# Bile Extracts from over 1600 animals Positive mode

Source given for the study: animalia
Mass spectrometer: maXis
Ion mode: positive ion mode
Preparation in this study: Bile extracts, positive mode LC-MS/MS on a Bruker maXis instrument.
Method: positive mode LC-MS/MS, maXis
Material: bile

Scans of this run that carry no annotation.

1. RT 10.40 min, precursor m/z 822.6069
  686.6350 <100>
  687.6483 <59>
  421.2285 <51>
  146.9782 <29>
  226.9485 <14>
  422.2156 <13>
  321.1396 <11>
  184.0733 <9>
  688.6576 <9>
  639.5193 <8>
  688.5962 <7>
  763.5214 <7>
  686.5286 <7>
  322.1420 <6>
  423.2434 <6>
  216.9178 <6>
  270.9776 <6>
  764.5337 <6>
  640.5428 <5>
  221.0599 <5>
  422.1558 <4>
  260.9531 <3>

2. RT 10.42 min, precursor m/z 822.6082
  686.6429 <100>
  421.2311 <56>
  687.6495 <32>
  146.9817 <27>
  422.2341 <20>
  688.6523 <18>
  687.5817 <10>
  639.5198 <10>
  184.0726 <9>
  321.1432 <8>
  763.5327 <7>
  686.4943 <7>
  822.6000 <6>
  688.5934 <6>
  226.9533 <6>
  617.5596 <6>
  216.9278 <5>
  321.1120 <5>
  315.0069 <4>
  423.2512 <4>
  640.5108 <4>
  349.1945 <4>

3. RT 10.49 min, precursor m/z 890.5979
  226.9501 <100>
  158.9628 <77>
  822.5984 <26>
  146.9831 <17>
  686.6415 <14>
  763.4831 <13>
  687.6199 <12>
  270.9839 <11>
  134.9989 <9>
  810.6106 <7>
  215.1551 <7>
  687.5165 <7>
  191.0415 <7>
  410.8506 <6>
  764.5275 <6>
  420.8807 <6>
  216.9228 <5>
  756.5235 <5>
  757.5352 <5>
  241.0662 <5>
  296.0130 <5>
  149.0089 <5>

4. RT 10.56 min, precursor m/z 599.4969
  599.4939 <100>
  327.2227 <48>
  315.2265 <22>
  158.9636 <18>
  303.2281 <18>
  135.0031 <15>
  226.9493 <15>
  304.2216 <11>
  270.9691 <11>
  319.2613 <10>
  328.2324 <9>
  597.4677 <8>
  319.2185 <6>
  200.9497 <6>
  329.2209 <6>
  597.4206 <6>
  345.2831 <6>
  148.0454 <5>
  316.2308 <5>
  341.2565 <5>

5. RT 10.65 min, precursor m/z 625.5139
  625.5190 <100>
  622.0307 <48>
  421.2291 <30>
  226.9512 <25>
  158.9612 <21>
  301.2155 <14>
  347.2885 <13>
  623.0428 <10>
  216.9177 <9>
  539.9730 <7>
  282.3020 <7>
  345.2617 <6>
  297.2415 <6>
  146.9842 <6>
  374.9615 <6>
  541.0139 <5>
  621.9296 <5>
  303.2214 <5>
  422.2346 <5>
  604.6636 <5>
  126.9836 <5>
  352.9292 <5>

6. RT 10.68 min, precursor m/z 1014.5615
  810.5939 <100>
  226.9512 <55>
  811.6023 <44>
  808.5769 <34>
  627.5349 <21>
  146.9745 <20>
  809.5879 <18>
  752.5008 <16>
  751.5329 <15>
  812.6151 <15>
  750.5112 <14>
  158.9676 <13>
  474.9402 <12>
  270.9731 <11>
  270.9950 <11>
  878.5782 <11>
  686.6659 <11>
  406.9594 <11>
  218.9210 <10>
  752.5416 <10>
  749.5214 <9>
  362.9237 <9>

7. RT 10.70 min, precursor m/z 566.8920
  158.9667 <100>
  226.9509 <95>
  310.3139 <19>
  282.2817 <13>
  310.2821 <10>
  362.9197 <10>
  311.2959 <9>
  421.2281 <9>
  167.1276 <8>
  312.2995 <6>
  282.2462 <6>
  311.3215 <6>
  283.2770 <5>
  158.9262 <5>
  486.9260 <5>
  194.0456 <5>
  300.3004 <5>
  564.3973 <5>

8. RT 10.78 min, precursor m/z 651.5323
  651.5342 <100>
  327.2264 <32>
  135.0033 <14>
  226.9429 <13>
  421.2387 <11>
  264.2668 <11>
  176.0594 <10>
  282.3069 <9>
  312.0331 <8>
  347.2846 <8>
  311.0099 <7>
  264.2309 <6>
  284.2835 <5>
  243.9432 <5>
  107.9674 <5>
  282.2632 <4>
  333.2783 <4>
  349.2969 <4>
  610.4921 <4>
  394.3105 <4>
  422.2274 <4>
  225.1032 <4>

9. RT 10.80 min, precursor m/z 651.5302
  651.5330 <100>
  327.2238 <44>
  264.2706 <13>
  347.2769 <11>
  226.9452 <9>
  158.9622 <9>
  176.0601 <9>
  135.0044 <7>
  282.2766 <7>
  244.9671 <7>
  348.3028 <6>
  347.2469 <5>
  328.2000 <5>
  328.2386 <5>
  649.4738 <4>
  283.3269 <4>
  635.6496 <4>
  243.0958 <4>
  312.0402 <4>
  175.0329 <4>
  315.0706 <4>
  421.2208 <4>

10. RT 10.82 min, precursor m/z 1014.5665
  810.5990 <100>
  811.5878 <39>
  226.9453 <32>
  146.9811 <28>
  752.5227 <23>
  751.5140 <21>
  809.5906 <21>
  808.5588 <20>
  627.5216 <19>
  812.5800 <17>
  749.5339 <16>
  216.9293 <16>
  270.9730 <14>
  135.0028 <13>
  809.5440 <13>
  421.2312 <12>
  628.5498 <10>
  878.5641 <10>
  158.9625 <10>
  749.4595 <9>
  294.9418 <9>
  603.5290 <8>

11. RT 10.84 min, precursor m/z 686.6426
  686.6421 <100>
  317.2025 <40>
  319.2229 <20>
  318.2046 <8>
  421.2320 <8>
  158.9664 <5>
  317.1314 <5>
  135.0088 <4>
  216.9202 <3>
  226.9379 <3>
  320.2219 <3>
  321.1375 <3>
  320.0761 <3>
  326.1832 <3>
  318.2405 <2>
  320.2001 <2>
  270.9782 <2>
  359.0294 <2>

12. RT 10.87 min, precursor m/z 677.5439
  677.5433 <100>
  135.0030 <40>
  353.2436 <36>
  327.2217 <35>
  270.9785 <30>
  611.4950 <27>
  200.9503 <25>
  348.2894 <13>
  635.5029 <13>
  329.2424 <12>
  354.2346 <12>
  421.2248 <11>
  347.2809 <10>
  612.4993 <10>
  674.6752 <9>
  226.9511 <9>
  328.2334 <9>
  675.5876 <8>
  611.4347 <8>
  636.5052 <8>
  200.9098 <7>
  611.2935 <6>

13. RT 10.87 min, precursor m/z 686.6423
  317.2059 <100>
  686.6432 <88>
  318.2177 <26>
  319.2129 <22>
  226.9474 <8>
  321.1332 <7>
  317.0827 <7>
  158.9632 <6>
  285.2114 <5>
  327.2304 <5>
  109.0787 <5>
  320.2180 <4>
  226.9200 <4>
  348.9748 <4>
  639.0027 <4>
  486.2969 <4>
  502.2724 <4>

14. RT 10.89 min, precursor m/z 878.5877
  146.9816 <100>
  810.6062 <84>
  751.5248 <49>
  627.5291 <48>
  811.6023 <47>
  605.5516 <21>
  226.9524 <21>
  752.5236 <21>
  625.5258 <20>
  808.5753 <20>
  628.5386 <19>
  270.9834 <19>
  812.6047 <17>
  611.5041 <13>
  749.4938 <12>
  809.5821 <11>
  626.5143 <10>
  200.9522 <9>
  611.4652 <8>
  603.5273 <8>
  467.2403 <7>
  612.5056 <7>

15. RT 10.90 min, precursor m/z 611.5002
  327.2259 <100>
  329.2397 <47>
  611.4913 <21>
  328.2312 <20>
  135.0022 <13>
  270.9808 <12>
  200.9493 <10>
  330.2382 <10>
  283.2595 <7>
  327.1519 <7>
  269.9686 <4>
  269.9951 <3>
  608.5187 <3>
  609.3320 <3>
  226.9444 <3>
  407.2217 <3>
  162.0488 <3>
  134.0196 <3>
  271.9924 <3>
  296.9798 <3>
  328.1814 <2>
  283.1837 <2>

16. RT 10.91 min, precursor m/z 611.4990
  327.2251 <100>
  329.2401 <80>
  611.4924 <28>
  328.2323 <24>
  330.2421 <20>
  135.0001 <19>
  270.9734 <12>
  200.9522 <8>
  283.2594 <7>
  329.1688 <6>
  284.2621 <5>
  226.9554 <3>
  134.0135 <3>
  331.2460 <3>
  136.0036 <3>
  202.9935 <3>
  134.9719 <3>
  328.1660 <3>
  336.9930 <2>
  311.2682 <2>
  299.0389 <2>
  158.9664 <2>

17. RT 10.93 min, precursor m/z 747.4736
  611.4973 <100>
  327.2248 <90>
  329.2424 <56>
  184.0751 <51>
  612.4995 <42>
  270.9770 <24>
  135.0022 <17>
  330.2488 <14>
  328.2163 <13>
  421.2389 <13>
  158.9653 <11>
  184.0465 <11>
  226.9481 <10>
  329.1897 <8>
  611.4038 <8>
  613.5034 <8>
  611.3627 <7>
  422.2363 <6>
  330.2123 <6>
  216.9276 <5>
  347.2870 <5>
  612.4065 <5>

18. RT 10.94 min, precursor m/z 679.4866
  327.2265 <100>
  329.2434 <48>
  611.4973 <45>
  612.5073 <26>
  328.2301 <22>
  270.9788 <21>
  135.0021 <18>
  677.5527 <14>
  677.5173 <11>
  200.9476 <9>
  330.2482 <7>
  613.5092 <7>
  353.2437 <5>
  202.9915 <4>
  677.4309 <4>
  270.9448 <4>
  328.1676 <3>
  495.1893 <3>
  158.9607 <3>
  307.2296 <3>
  353.3093 <3>
  676.5905 <3>

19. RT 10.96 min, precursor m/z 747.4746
  611.4930 <100>
  327.2289 <88>
  184.0718 <76>
  329.2431 <74>
  612.5054 <32>
  135.0021 <24>
  270.9734 <23>
  330.2473 <21>
  612.4613 <17>
  421.2305 <17>
  226.9536 <17>
  328.2232 <16>
  200.9590 <14>
  677.5601 <10>
  185.0742 <9>
  613.5137 <9>
  327.1624 <7>
  336.9135 <6>
  612.4033 <6>
  605.4688 <6>
  269.9944 <5>
  265.2156 <5>

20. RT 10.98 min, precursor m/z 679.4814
  327.2260 <100>
  611.4968 <77>
  329.2415 <51>
  270.9748 <36>
  612.5090 <35>
  135.0027 <29>
  330.2472 <18>
  328.2299 <14>
  200.9477 <13>
  226.9419 <9>
  612.4412 <9>
  677.5121 <7>
  551.3328 <7>
  613.4870 <6>
  330.2003 <6>
  307.2193 <6>
  677.5570 <5>
  613.4321 <5>
  329.1779 <4>
  175.1447 <4>
  204.0443 <4>
  292.2720 <4>

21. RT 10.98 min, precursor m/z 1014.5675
  810.6024 <100>
  808.5759 <39>
  226.9527 <35>
  811.5617 <32>
  811.6071 <32>
  751.5092 <26>
  146.9792 <22>
  627.5430 <19>
  809.6024 <18>
  812.6161 <17>
  810.4239 <15>
  605.5457 <14>
  611.4971 <13>
  752.5330 <12>
  421.2284 <12>
  749.5038 <12>
  270.9746 <11>
  878.5851 <10>
  751.4518 <10>
  362.9234 <9>
  626.4860 <9>
  750.5026 <8>

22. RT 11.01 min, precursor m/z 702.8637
  226.9504 <100>
  158.9621 <27>
  184.0736 <24>
  362.9267 <8>
  294.9337 <6>
  185.0750 <6>
  227.9514 <5>
  134.9930 <5>
  226.8911 <5>
  159.9698 <5>
  700.5787 <5>
  421.2195 <4>
  419.2968 <4>
  430.8828 <4>
  161.0122 <4>
  321.1339 <4>
  364.9346 <4>
  162.0507 <3>
  270.9824 <3>
  298.0297 <3>
  176.0692 <3>
  173.9187 <3>

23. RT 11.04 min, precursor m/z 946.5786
  810.5996 <100>
  146.9833 <52>
  811.6096 <43>
  751.5279 <30>
  627.5363 <26>
  270.9783 <25>
  226.9503 <21>
  808.5906 <18>
  627.4952 <17>
  749.5253 <15>
  625.5200 <15>
  628.5358 <14>
  812.5885 <12>
  809.5865 <12>
  752.5278 <11>
  808.5298 <10>
  626.5085 <9>
  752.4727 <9>
  606.5673 <9>
  605.5374 <9>
  625.4532 <8>
  158.9679 <7>

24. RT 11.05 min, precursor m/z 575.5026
  575.4980 <100>
  347.2902 <16>
  510.2986 <9>
  348.2915 <8>
  572.5602 <6>
  573.5570 <6>
  176.0593 <6>
  437.2693 <6>
  319.2583 <5>
  134.9950 <5>
  533.4201 <4>
  203.0656 <4>
  534.4637 <4>
  251.2042 <4>
  301.1664 <4>
  198.1517 <4>
  535.2679 <4>
  236.9224 <4>

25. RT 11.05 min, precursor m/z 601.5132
  601.5195 <100>
  347.2907 <22>
  158.9624 <12>
  348.3004 <10>
  226.9512 <10>
  200.9417 <9>
  135.0008 <9>
  277.2058 <5>
  202.1806 <5>
  598.6017 <5>
  176.0270 <4>
  181.1390 <4>
  202.9974 <4>
  319.2476 <4>
  176.0626 <4>
  331.2482 <4>

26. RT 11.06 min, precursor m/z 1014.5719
  810.6061 <100>
  811.6052 <28>
  751.5221 <27>
  808.5787 <27>
  146.9843 <21>
  811.5489 <17>
  226.9486 <17>
  270.9818 <17>
  809.5966 <15>
  811.4944 <14>
  752.5241 <13>
  812.5995 <13>
  627.5211 <12>
  809.5403 <11>
  749.4920 <10>
  294.9411 <9>
  474.9292 <8>
  878.5955 <8>
  810.4467 <7>
  158.9655 <7>
  625.5160 <6>
  430.9235 <6>

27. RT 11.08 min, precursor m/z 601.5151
  601.5129 <100>
  347.2943 <15>
  135.0017 <10>
  226.9539 <9>
  319.2690 <7>
  277.2092 <6>
  158.9617 <6>
  277.1616 <4>
  559.4663 <3>
  348.2951 <3>
  348.2679 <3>
  305.2524 <2>
  176.0422 <2>
  173.0269 <2>
  200.9655 <2>
  319.1761 <2>
  364.3044 <2>
  329.2642 <2>

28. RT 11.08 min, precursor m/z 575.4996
  575.5000 <100>
  319.2628 <15>
  347.2924 <11>
  135.0026 <8>
  533.4552 <6>
  573.5347 <6>
  226.9386 <5>
  134.9091 <5>
  573.4991 <4>
  573.3441 <4>
  511.2944 <4>
  233.1380 <4>
  573.5811 <4>
  244.9891 <4>
  572.5357 <4>
  107.9580 <4>
  421.2305 <3>
  572.4177 <3>
  373.2181 <3>

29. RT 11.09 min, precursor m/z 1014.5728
  810.6077 <100>
  811.6099 <58>
  808.5773 <33>
  226.9552 <31>
  811.5532 <29>
  146.9787 <28>
  812.6133 <23>
  751.5355 <17>
  627.5400 <15>
  751.4927 <14>
  809.5901 <14>
  752.5399 <13>
  270.9765 <13>
  216.9190 <10>
  750.4623 <9>
  362.9294 <8>
  750.5150 <8>
  811.4738 <8>
  605.5638 <7>
  164.9898 <7>
  809.4738 <7>
  751.4118 <7>

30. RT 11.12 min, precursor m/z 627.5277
  627.5305 <100>
  347.2865 <20>
  303.2217 <13>
  421.2393 <11>
  226.9495 <8>
  176.0635 <7>
  158.9642 <5>
  216.9208 <5>
  304.2214 <5>
  135.0024 <5>
  284.9838 <5>
  510.2831 <4>
  348.2915 <4>
  511.2971 <4>
  421.1729 <3>
  494.2763 <3>
  624.6615 <3>
  282.2950 <3>
  200.9588 <3>
  585.4919 <3>
  270.9741 <3>
  151.1204 <3>

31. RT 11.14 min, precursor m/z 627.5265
  627.5254 <100>
  347.2854 <19>
  303.2258 <14>
  421.2328 <5>
  348.2929 <5>
  226.9502 <3>
  585.4897 <3>
  422.2024 <2>
  586.4866 <1>
  585.3930 <1>
  158.9625 <1>
  301.1400 <1>
  304.2057 <1>
  227.9606 <1>
  374.3130 <1>
  149.0190 <1>
  269.3043 <1>
  283.2599 <1>
  494.2770 <1>
  625.6136 <1>
  218.9153 <1>
  180.1979 <1>

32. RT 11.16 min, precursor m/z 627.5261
  627.5259 <100>
  347.2866 <22>
  303.2229 <12>
  348.2901 <6>
  421.2296 <4>
  585.4672 <3>
  216.9232 <2>
  135.0030 <2>
  586.4888 <2>
  304.2022 <2>
  158.9646 <2>
  226.9522 <2>
  494.2797 <2>
  304.2385 <1>
  303.1583 <1>
  422.2387 <1>
  270.9720 <1>
  624.6107 <1>
  423.2260 <1>
  318.2184 <1>
  218.9164 <1>
  456.6959 <1>

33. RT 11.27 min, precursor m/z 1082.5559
  810.5977 <100>
  811.6097 <39>
  226.9508 <32>
  751.5325 <19>
  751.4816 <16>
  270.9728 <15>
  146.9777 <14>
  808.5931 <13>
  294.9372 <13>
  158.9629 <12>
  474.9396 <11>
  878.6039 <11>
  752.5342 <11>
  135.0009 <10>
  628.5353 <9>
  421.2207 <9>
  812.5981 <9>
  809.5710 <8>
  430.9066 <8>
  312.0448 <6>
  422.1218 <6>
  811.4173 <6>

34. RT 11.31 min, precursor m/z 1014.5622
  810.5972 <100>
  811.6097 <46>
  146.9809 <39>
  808.5878 <34>
  751.5208 <22>
  812.5977 <21>
  270.9680 <16>
  627.5176 <14>
  809.5761 <13>
  809.5371 <13>
  628.5384 <13>
  226.9499 <12>
  810.4741 <11>
  752.5211 <11>
  362.9286 <11>
  752.4380 <9>
  811.4705 <9>
  808.5037 <8>
  406.9419 <7>
  625.5219 <6>
  749.5260 <6>
  607.5245 <6>

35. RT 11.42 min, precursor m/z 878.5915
  146.9821 <100>
  810.6041 <84>
  627.5273 <45>
  751.5175 <43>
  811.6071 <41>
  628.5384 <24>
  752.5330 <20>
  812.5993 <17>
  810.4905 <16>
  605.5601 <14>
  808.5996 <13>
  270.9754 <11>
  625.4985 <11>
  812.5426 <10>
  226.9508 <10>
  164.9921 <10>
  606.5396 <9>
  749.4991 <9>
  751.4411 <9>
  135.0031 <7>
  158.9693 <6>
  750.4957 <5>

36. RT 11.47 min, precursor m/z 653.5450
  653.5472 <100>
  329.2433 <17>
  226.9506 <11>
  347.2718 <11>
  315.0136 <11>
  348.2883 <9>
  265.2673 <8>
  313.9983 <7>
  158.9570 <7>
  101.0606 <7>
  243.9396 <6>
  134.9998 <6>
  257.1313 <6>
  264.2743 <6>
  176.0706 <5>
  313.0001 <5>
  314.9665 <5>
  162.9842 <5>
  266.2845 <5>
  314.0594 <5>
  636.5876 <5>

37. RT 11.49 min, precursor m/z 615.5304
  615.5309 <100>
  333.2822 <11>
  421.2374 <8>
  347.2873 <8>
  348.2974 <7>
  215.1129 <5>
  134.9984 <4>
  291.2288 <4>
  334.2648 <4>
  550.2820 <4>
  200.9388 <4>

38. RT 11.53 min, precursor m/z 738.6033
  670.6109 <100>
  671.6196 <36>
  158.9652 <21>
  672.6235 <14>
  671.5761 <14>
  226.9503 <14>
  184.0738 <9>
  671.5208 <7>
  421.2342 <6>
  170.9930 <6>
  301.1056 <6>
  670.4399 <6>
  672.5424 <6>
  135.0004 <5>

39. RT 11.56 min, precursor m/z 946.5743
  810.5992 <100>
  146.9807 <88>
  811.6013 <56>
  627.5345 <42>
  226.9501 <39>
  751.5309 <38>
  808.5770 <29>
  628.5325 <21>
  752.5352 <20>
  812.6093 <16>
  605.5534 <16>
  809.5764 <16>
  749.5276 <14>
  808.5212 <13>
  146.9558 <12>
  270.9760 <12>
  158.9655 <11>
  752.4960 <11>
  750.5109 <10>
  164.9938 <10>
  625.5188 <10>
  606.5328 <9>

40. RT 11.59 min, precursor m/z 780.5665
  644.5936 <100>
  645.6034 <49>
  146.9821 <38>
  226.9515 <16>
  723.4996 <14>
  601.5336 <11>
  184.0691 <11>
  270.9846 <10>
  421.2313 <8>
  599.4786 <8>
  725.4943 <7>
  645.4780 <7>
  577.5225 <7>
  158.9655 <6>
  579.5498 <6>
  646.5923 <6>
  441.2426 <6>
  600.5004 <6>
  575.4747 <6>
  135.0001 <5>
  723.4542 <5>
  780.5712 <5>

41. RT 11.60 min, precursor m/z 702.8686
  226.9502 <100>
  158.9643 <23>
  700.6577 <16>
  294.9367 <10>
  184.0771 <9>
  430.9102 <6>
  332.2256 <5>
  362.9181 <5>
  227.9621 <5>
  226.9034 <4>
  700.5377 <3>
  135.0036 <3>
  162.0492 <3>
  321.0938 <3>
  376.9550 <3>
  242.0052 <2>
  299.1223 <2>
  135.9708 <2>

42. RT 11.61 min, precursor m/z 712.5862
  644.5970 <100>
  645.5973 <48>
  646.5943 <12>
  644.4995 <11>
  226.9475 <6>
  644.4030 <5>
  135.0029 <5>
  646.5426 <4>
  510.2479 <4>
  709.6049 <4>
  647.5370 <4>
  421.2391 <4>
  270.9774 <4>
  645.4868 <3>
  373.2119 <3>
  345.2874 <3>
  176.0713 <3>
  343.2455 <3>
  238.9055 <3>

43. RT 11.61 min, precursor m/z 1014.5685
  810.6028 <100>
  811.5961 <60>
  226.9512 <47>
  751.5206 <34>
  808.5936 <29>
  627.5471 <26>
  146.9799 <24>
  421.2373 <20>
  810.4764 <18>
  605.5504 <17>
  752.5215 <15>
  422.2321 <14>
  809.5677 <13>
  875.7323 <13>
  627.4908 <12>
  811.5153 <11>
  812.6297 <10>
  164.9201 <10>
  879.6136 <10>
  812.5895 <9>
  749.5093 <9>
  808.5349 <9>

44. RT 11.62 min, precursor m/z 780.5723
  644.5988 <100>
  645.6010 <48>
  146.9822 <37>
  646.6116 <17>
  158.9688 <14>
  601.5209 <13>
  725.5146 <13>
  644.4755 <12>
  184.0637 <12>
  226.9565 <12>
  646.5797 <11>
  577.5222 <11>
  579.4986 <10>
  270.9802 <10>
  599.4972 <10>
  724.5022 <9>
  723.5040 <8>
  422.2407 <8>
  599.4438 <6>
  600.5108 <6>
  722.4971 <6>
  239.2381 <6>

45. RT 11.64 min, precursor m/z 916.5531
  226.9504 <100>
  158.9661 <19>
  784.5792 <11>
  294.9424 <10>
  644.5966 <10>
  913.2001 <6>
  645.5942 <6>
  146.9433 <5>
  362.9150 <5>
  270.9767 <5>
  226.8880 <4>
  723.5256 <4>
  782.5712 <4>
  599.4936 <4>
  913.6892 <4>
  299.1418 <4>
  146.9801 <4>
  812.5991 <4>
  783.5233 <4>
  782.4436 <3>
  597.5043 <3>
  329.0292 <3>

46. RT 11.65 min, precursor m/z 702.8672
  226.9536 <100>
  158.9635 <30>
  700.6659 <29>
  362.9290 <11>
  184.0761 <10>
  227.9538 <10>
  421.2323 <7>
  700.5585 <6>
  159.9703 <6>
  332.1962 <4>
  162.0511 <4>
  565.2612 <3>
  294.9504 <3>
  370.0919 <3>
  362.8963 <3>
  177.0002 <3>
  294.8432 <3>

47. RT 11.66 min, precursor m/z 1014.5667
  810.6053 <100>
  811.6047 <45>
  226.9544 <43>
  751.5376 <25>
  808.5867 <20>
  146.9813 <18>
  474.9437 <16>
  270.9740 <15>
  809.5880 <15>
  812.6262 <13>
  751.4961 <13>
  158.9647 <13>
  421.2400 <12>
  812.6022 <12>
  627.5342 <11>
  812.5231 <8>
  878.6070 <8>
  644.5458 <8>
  625.5281 <7>
  752.5492 <7>
  752.4798 <7>
  810.4296 <7>

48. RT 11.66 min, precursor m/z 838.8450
  226.9489 <100>
  700.6577 <31>
  362.9325 <28>
  146.9848 <24>
  709.5328 <14>
  430.9093 <14>
  701.6287 <10>
  158.9613 <9>
  146.9363 <9>
  184.0705 <9>
  294.9401 <9>
  701.5787 <7>
  701.7015 <7>
  836.7621 <6>
  702.6320 <6>
  214.9922 <6>
  270.9789 <6>
  498.8997 <6>
  702.6841 <5>
  770.6006 <5>
  298.0287 <5>
  353.0524 <5>

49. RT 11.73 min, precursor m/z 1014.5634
  810.5929 <100>
  811.5951 <62>
  146.9801 <46>
  751.5236 <34>
  808.5873 <16>
  812.6099 <14>
  627.5436 <14>
  628.5366 <14>
  270.9668 <14>
  226.9493 <13>
  810.4536 <12>
  809.5898 <10>
  605.5433 <10>
  751.4692 <9>
  158.9602 <9>
  811.5302 <9>
  474.9372 <9>
  200.9555 <8>
  753.5354 <8>
  878.5994 <7>
  421.2115 <6>
  610.9105 <6>

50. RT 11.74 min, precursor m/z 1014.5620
  810.5977 <100>
  811.6046 <42>
  751.5212 <31>
  146.9796 <25>
  808.5833 <20>
  226.9487 <20>
  752.5310 <14>
  628.5054 <12>
  809.6001 <12>
  627.5005 <10>
  270.9695 <10>
  812.6110 <10>
  749.5131 <9>
  605.5424 <8>
  750.5068 <8>
  421.2303 <7>
  810.4627 <6>
  625.5197 <6>
  811.4343 <6>
  1010.7243 <6>
  878.5853 <5>
  749.5567 <5>

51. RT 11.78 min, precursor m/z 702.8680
  226.9512 <100>
  158.9630 <49>
  700.6637 <24>
  362.9261 <10>
  700.5811 <8>
  184.0696 <6>
  294.9477 <5>
  294.9202 <4>
  227.9594 <3>
  199.1164 <3>
  295.9355 <3>
  162.0604 <3>
  700.5259 <3>
  163.1486 <2>
  174.9528 <2>
  247.1288 <2>
  383.0476 <2>

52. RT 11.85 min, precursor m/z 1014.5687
  810.5989 <100>
  811.5977 <38>
  146.9850 <29>
  751.5368 <22>
  812.6236 <18>
  751.5015 <17>
  627.5343 <17>
  270.9762 <16>
  752.5219 <13>
  226.9504 <13>
  812.5898 <11>
  808.5770 <10>
  627.4687 <9>
  809.6021 <9>
  200.9518 <8>
  158.9653 <7>
  315.0048 <7>
  421.2239 <7>
  810.4330 <7>
  628.5519 <7>
  751.4514 <6>
  875.7336 <6>

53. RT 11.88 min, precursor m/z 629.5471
  629.5517 <100>
  347.2899 <30>
  135.0023 <7>
  305.2282 <7>
  587.4932 <6>
  154.9978 <6>
  348.2719 <5>
  494.2978 <4>
  270.9709 <4>
  495.2874 <3>
  229.1323 <3>
  187.9991 <3>
  302.1280 <3>
  360.0756 <3>

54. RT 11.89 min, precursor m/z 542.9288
  135.0026 <100>
  200.9529 <14>
  270.9721 <12>
  134.9762 <11>
  202.9961 <11>
  226.9448 <9>
  134.0212 <7>
  158.9585 <7>
  162.0214 <6>
  268.9468 <6>

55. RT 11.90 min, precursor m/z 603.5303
  603.5303 <100>
  347.2879 <27>
  348.2968 <9>
  561.4993 <6>
  347.2395 <5>
  279.2179 <5>
  561.4672 <4>
  158.9564 <4>
  134.9943 <3>
  601.5737 <3>
  562.4639 <3>
  162.0523 <3>
  161.9908 <3>
  352.2683 <3>
  202.0519 <2>

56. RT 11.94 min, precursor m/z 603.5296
  603.5308 <100>
  347.2914 <20>
  348.2925 <7>
  561.4760 <3>
  135.0010 <1>
  562.4725 <1>
  561.4305 <1>
  349.3009 <1>
  279.2294 <1>
  111.1139 <1>
  347.2120 <1>
  163.0026 <1>
  280.2388 <1>
  97.1000 <1>
  317.9009 <1>
  350.2568 <1>
  262.1108 <1>
  601.3815 <1>

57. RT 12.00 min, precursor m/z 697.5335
  629.5483 <100>
  630.5346 <32>
  347.2836 <17>
  299.1822 <11>
  158.9674 <9>
  421.2292 <9>
  348.2962 <8>
  631.5767 <8>
  305.2423 <8>
  226.9581 <7>
  422.2476 <7>
  630.3979 <7>
  298.0272 <6>
  321.1170 <5>
  359.0819 <5>
  218.9183 <5>
  223.9168 <5>
  287.0071 <5>
  362.9168 <5>

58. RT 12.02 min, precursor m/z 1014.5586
  810.5828 <100>
  226.9494 <67>
  811.6071 <55>
  146.9795 <27>
  812.6141 <21>
  751.5180 <20>
  808.5795 <19>
  752.5247 <15>
  629.5295 <12>
  811.5117 <12>
  627.5455 <11>
  809.5757 <10>
  749.4979 <9>
  812.5486 <9>
  270.9807 <8>
  134.9884 <8>
  627.5012 <8>
  628.5400 <8>
  362.9310 <7>
  294.9454 <7>
  158.9589 <7>
  626.5194 <6>

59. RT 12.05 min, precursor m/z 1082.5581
  810.5997 <100>
  811.6037 <61>
  226.9523 <54>
  421.2278 <36>
  808.5855 <24>
  751.5165 <23>
  812.6043 <17>
  809.5911 <16>
  146.9659 <15>
  808.5468 <15>
  627.5333 <14>
  752.5301 <14>
  810.5015 <13>
  421.1963 <13>
  629.5452 <10>
  406.9585 <10>
  158.9648 <10>
  362.9165 <10>
  878.5711 <9>
  270.9852 <9>
  498.8802 <8>
  627.4548 <8>

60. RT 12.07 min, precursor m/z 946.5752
  810.6012 <100>
  146.9810 <95>
  627.5331 <54>
  811.6009 <54>
  751.5349 <49>
  226.9520 <35>
  752.5079 <23>
  808.5891 <22>
  628.5366 <19>
  810.4661 <17>
  605.5558 <15>
  625.5070 <14>
  474.9475 <14>
  809.5880 <14>
  812.6175 <12>
  135.0042 <12>
  158.9657 <11>
  270.9779 <11>
  362.9236 <10>
  749.5303 <8>
  603.5312 <8>
  629.5389 <7>

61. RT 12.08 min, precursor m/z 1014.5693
  810.5966 <100>
  811.6065 <57>
  751.5283 <29>
  627.5366 <25>
  146.9812 <21>
  808.5726 <20>
  226.9510 <18>
  752.5154 <16>
  430.9096 <16>
  812.6168 <15>
  812.5837 <13>
  605.5558 <11>
  627.4897 <11>
  625.5219 <10>
  808.4865 <10>
  810.4742 <10>
  749.5026 <9>
  809.6218 <9>
  270.9748 <9>
  878.5667 <9>
  606.5365 <8>
  878.6041 <7>

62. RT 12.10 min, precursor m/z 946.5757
  810.6048 <100>
  146.9802 <65>
  811.6014 <44>
  751.5275 <36>
  226.9540 <26>
  627.5317 <24>
  810.4873 <19>
  752.5320 <19>
  812.6144 <17>
  808.5883 <16>
  752.4693 <12>
  811.5101 <12>
  605.5585 <12>
  628.5134 <11>
  625.5124 <8>
  270.9792 <8>
  812.5464 <8>
  629.5262 <8>
  809.5791 <8>
  749.5125 <8>
  809.5354 <7>
  753.5472 <6>

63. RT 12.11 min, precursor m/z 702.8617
  226.9514 <100>
  184.0722 <63>
  158.9648 <34>
  700.6611 <18>
  362.9277 <11>
  294.9166 <8>
  430.9209 <6>
  227.9480 <5>
  176.0621 <5>
  638.2488 <4>
  147.9857 <4>
  218.9164 <4>
  442.2318 <4>
  510.2683 <4>
